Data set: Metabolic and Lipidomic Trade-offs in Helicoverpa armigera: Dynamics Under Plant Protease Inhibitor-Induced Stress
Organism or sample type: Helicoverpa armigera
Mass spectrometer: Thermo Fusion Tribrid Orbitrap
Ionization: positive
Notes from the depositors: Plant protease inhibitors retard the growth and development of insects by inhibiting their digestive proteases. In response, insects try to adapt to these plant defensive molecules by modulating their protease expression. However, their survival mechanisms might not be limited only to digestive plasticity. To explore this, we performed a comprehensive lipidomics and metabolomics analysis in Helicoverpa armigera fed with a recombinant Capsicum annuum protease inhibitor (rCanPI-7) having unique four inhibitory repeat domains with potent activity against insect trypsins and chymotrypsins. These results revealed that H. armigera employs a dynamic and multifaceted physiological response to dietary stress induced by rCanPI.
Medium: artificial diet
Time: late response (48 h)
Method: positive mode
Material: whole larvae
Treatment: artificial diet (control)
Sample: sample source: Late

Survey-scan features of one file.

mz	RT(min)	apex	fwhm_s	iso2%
553.325	5.75	3.9e5	16	-
425.338	5.75	2.6e5	11	-
373.307	5.75	1.9e5	15	-
445.364	5.75	1.9e5	15	-
419.328	5.75	1.6e5	13	-
554.437	5.75	1.6e5	15	-
485.357	5.75	1.4e5	13	-
515.370	5.75	1.1e5	13	-
546.411	5.75	1.1e5	11	-
355.261	5.75	1.0e5	13	-
353.339	5.75	9.1e4	16	-
357.276	5.75	7.9e4	15	-
369.276	5.75	7.6e4	13	-
343.261	5.75	6.9e4	11	-
303.229	5.75	6.4e4	11	-
411.323	5.75	5.6e4	13	-
804.599	5.75	5.3e4	137	-
289.214	5.75	4.8e4	15	-
301.214	5.75	4.7e4	9	-
341.245	5.75	4.3e4	16	-
538.382	5.78	1.9e5	18	-
467.276	5.78	1.7e5	20	-
590.446	5.78	6.2e4	48	-
381.276	5.78	6.0e4	11	-
319.188	5.81	1.1e5	20	-
723.547	5.81	6.7e4	15	-
603.421	5.81	4.8e4	33	-
421.251	5.84	3.0e5	20	-
559.407	5.84	3.0e5	16	-
559.333	5.84	2.4e5	16	-
593.474	5.84	1.2e5	31	-
643.414	5.84	1.2e5	17	-
716.547	5.84	1.2e5	110	-
489.258	5.84	9.6e4	16	-
745.529	5.84	5.8e4	17	-
560.365	5.84	4.9e4	7	-
333.165	5.84	4.7e4	39	-
475.336	5.84	4.3e4	32	-
629.434	5.87	8.7e5	37	-
441.249	5.87	1.2e5	22	-
395.253	5.87	1.0e5	20	-
1037.735	5.87	7.5e4	9	-
347.313	5.87	7.4e4	35	-
661.403	5.87	7.3e4	18	-
542.318	5.87	6.2e4	32	-
489.353	5.87	5.5e4	41	-
523.154	5.87	5.4e4	26	-
463.337	5.87	4.4e4	55	-
874.780	5.87	4.2e4	46	-
645.429	5.90	7.8e5	20	-
1023.755	5.90	5.7e5	11	24
257.224	5.90	5.3e5	15	-
283.240	5.90	3.9e5	15	-
633.466	5.90	2.7e5	35	-
327.302	5.90	2.7e5	15	-
275.235	5.90	1.8e5	15	-
560.438	5.90	1.5e5	15	-
609.469	5.90	1.3e5	44	-
656.493	5.90	1.0e5	13	-
359.292	5.90	9.8e4	17	-
359.328	5.90	9.0e4	13	-
441.351	5.90	7.9e4	15	-
308.292	5.90	7.7e4	24	-
417.333	5.90	7.5e4	26	-
227.178	5.90	7.5e4	13	-
509.236	5.90	6.4e4	29	-
476.406	5.90	6.3e4	9	-
381.312	5.90	6.3e4	17	-
351.302	5.90	5.6e4	9	-
380.349	5.90	5.0e4	13	-
508.373	5.90	4.9e4	15	-
530.402	5.90	4.9e4	9	-
358.301	5.90	4.8e4	26	-
623.448	5.90	4.7e4	18	-
619.452	5.90	4.6e4	44	-
325.286	5.93	6.1e5	15	-
337.286	5.93	5.7e5	15	-
271.240	5.93	5.0e5	13	-
447.266	5.93	4.4e5	15	-
355.297	5.93	4.3e5	15	-
465.369	5.93	4.2e5	15	-
395.364	5.93	4.1e5	15	-
341.281	5.93	3.9e5	13	-
255.209	5.93	3.6e5	13	-
393.348	5.93	3.6e5	15	-
269.224	5.93	3.5e5	15	-
365.317	5.93	3.1e5	13	-
411.359	5.93	3.1e5	13	-
323.271	5.93	2.9e5	13	-
297.255	5.93	2.6e5	15	-
367.297	5.93	2.6e5	13	-
349.286	5.93	2.5e5	13	-
281.224	5.93	2.4e5	15	-
341.318	5.93	2.3e5	15	-
301.250	5.93	2.3e5	15	-
287.235	5.93	2.2e5	15	-
299.235	5.93	2.2e5	13	-
295.240	5.93	2.1e5	15	-
379.333	5.93	2.0e5	13	-
353.317	5.93	2.0e5	13	-
309.255	5.93	1.9e5	15	-
343.297	5.93	1.9e5	11	-
327.266	5.93	1.9e5	15	-
311.271	5.93	1.9e5	15	-
339.302	5.93	1.7e5	15	-
229.193	5.93	1.6e5	13	-
259.240	5.93	1.6e5	15	-
259.204	5.93	1.5e5	13	-
285.219	5.93	1.5e5	13	-
243.209	5.93	1.4e5	13	-
267.209	5.93	1.3e5	15	-
231.209	5.93	1.3e5	26	-
329.281	5.93	1.3e5	13	-
458.396	5.93	1.0e5	13	-
335.271	5.93	1.0e5	11	-
253.193	5.93	1.0e5	13	-
353.281	5.93	9.5e4	13	-
313.286	5.93	8.8e4	15	-
315.266	5.93	8.6e4	15	-
611.484	5.93	8.6e4	33	-
442.386	5.93	8.4e4	20	-
363.302	5.93	8.2e4	15	-
392.349	5.93	8.2e4	17	-
299.271	5.93	7.8e4	13	-
245.224	5.93	7.8e4	27	-
455.166	5.93	7.5e4	18	-
381.349	5.93	7.3e4	13	-
649.461	5.93	6.9e4	17	-
629.514	5.93	6.4e4	35	-
383.328	5.93	6.2e4	17	-
367.333	5.93	5.9e4	11	-
581.330	5.93	5.8e4	11	-
380.313	5.93	5.4e4	15	-
289.250	5.93	5.3e4	11	-
644.417	5.93	5.1e4	22	-
832.565	5.93	4.8e4	42	-
321.255	5.93	4.3e4	9	-
397.343	5.93	4.2e4	9	-
591.359	5.96	3.1e5	17	-
488.307	5.96	2.7e5	13	-
607.453	5.96	2.2e5	42	-
313.250	5.96	1.7e5	15	-
589.442	5.96	1.7e5	44	-
241.193	5.96	1.2e5	13	-
544.334	5.96	1.1e5	24	-
285.255	5.96	9.9e4	15	-
647.447	5.96	9.8e4	28	-
357.312	5.96	9.8e4	15	-
261.219	5.96	9.7e4	13	-
271.204	5.96	6.9e4	13	-
298.272	5.96	5.9e4	22	-
644.505	5.96	5.1e4	31	-
500.406	5.96	5.0e4	13	-
591.140	5.96	4.7e4	30	-
791.587	5.96	4.2e4	135	-
630.438	5.99	3.6e5	33	-
559.443	5.99	2.4e5	15	19
295.224	5.99	2.4e5	52	-
532.432	5.99	1.8e5	30	-
627.499	5.99	1.4e5	24	-
534.412	5.99	1.3e5	13	-
615.382	5.99	1.2e5	13	-
510.290	5.99	1.1e5	13	-
667.411	5.99	1.1e5	24	-
311.183	5.99	1.0e5	53	-
549.315	5.99	8.2e4	17	-
303.287	5.99	8.2e4	13	-
610.427	5.99	8.1e4	9	-
291.230	5.99	6.2e4	17	-
544.359	6.02	4.5e5	15	-
733.619	6.02	3.5e5	15	16
527.333	6.02	2.9e5	15	-
672.521	6.02	1.4e5	122	-
628.511	6.02	1.3e5	35	-
423.337	6.02	7.8e4	7	-
780.547	6.02	6.3e4	50	-
621.468	6.02	5.8e4	24	-
579.422	6.02	5.0e4	9	-
814.516	6.02	4.8e4	19	-
423.386	6.02	4.6e4	9	-
1008.652	6.05	1.9e5	11	-
490.323	6.05	1.1e5	11	-
652.420	6.05	7.2e4	32	-
785.584	6.05	7.0e4	59	-
629.499	6.05	6.1e4	119	-
533.276	6.05	5.6e4	9	-
365.302	6.05	5.5e4	13	-
562.479	6.08	7.5e5	13	7
468.341	6.08	5.7e5	15	8
424.279	6.08	2.0e5	17	-
362.300	6.08	1.0e5	15	-
250.176	6.08	6.9e4	15	-
642.490	6.08	6.3e4	22	-
655.448	6.08	4.9e4	33	-
631.451	6.11	3.0e5	37	-
626.497	6.11	2.8e5	52	-
266.171	6.11	1.3e5	13	-
1030.634	6.11	1.0e5	9	-
406.290	6.11	6.3e4	15	-
368.313	6.11	5.8e4	11	-
